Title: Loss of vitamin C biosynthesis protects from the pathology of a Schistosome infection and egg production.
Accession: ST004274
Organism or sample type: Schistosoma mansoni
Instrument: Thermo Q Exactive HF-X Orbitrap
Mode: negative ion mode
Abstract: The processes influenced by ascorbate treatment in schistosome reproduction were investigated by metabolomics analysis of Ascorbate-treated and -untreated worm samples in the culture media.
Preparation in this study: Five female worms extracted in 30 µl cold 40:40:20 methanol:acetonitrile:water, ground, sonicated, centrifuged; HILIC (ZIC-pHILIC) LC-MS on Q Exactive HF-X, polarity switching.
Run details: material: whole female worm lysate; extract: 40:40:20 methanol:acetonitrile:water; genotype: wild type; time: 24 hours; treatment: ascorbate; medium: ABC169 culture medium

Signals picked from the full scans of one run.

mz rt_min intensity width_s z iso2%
483.133 8.16 1.9e5 11 - -
690.215 8.16 1.6e5 13 - -
180.067 8.16 1.2e5 45 - -
162.020 8.16 1.1e5 27 - -
126.031 8.16 1.1e5 31 - -
439.086 8.16 1.0e5 19 - -
499.107 8.16 9.7e4 9 - -
243.049 8.16 8.8e4 28 - -
76.520 8.16 8.6e4 9 - -
143.035 8.17 1.3e6 30 1 -
272.089 8.17 1.2e6 10 1 -
97.029 8.17 4.1e5 28 - -
71.014 8.17 3.3e5 33 - -
216.135 8.17 2.0e5 13 - -
240.970 8.17 1.6e5 19 - -
210.089 8.17 9.7e4 23 - -
193.035 8.17 9.4e4 5 - -
242.967 8.17 9.4e4 18 - -
297.153 8.17 8.4e4 40 - -
345.050 8.17 8.4e4 8 - -
257.078 8.19 1.8e6 11 1 -
328.059 8.19 1.3e6 9 1 -
474.146 8.19 1.0e6 15 1 6
218.067 8.19 7.5e5 10 - -
691.211 8.19 5.4e5 9 - -
188.963 8.19 5.0e5 10 - -
307.075 8.19 2.2e5 10 - -
670.174 8.19 2.1e5 8 - -
531.078 8.19 2.1e5 7 - -
254.079 8.19 1.6e5 9 - -
367.990 8.19 1.2e5 6 - -
301.966 8.19 1.1e5 15 - -
228.099 8.19 1.0e5 10 - -
126.020 8.19 1.0e5 35 - -
559.199 8.19 9.0e4 11 - -
304.115 8.21 5.8e5 9 1 -
510.144 8.21 4.0e5 8 1 -
539.156 8.21 1.8e5 10 - -
288.066 8.21 1.7e5 10 - -
526.117 8.21 1.4e5 9 - -
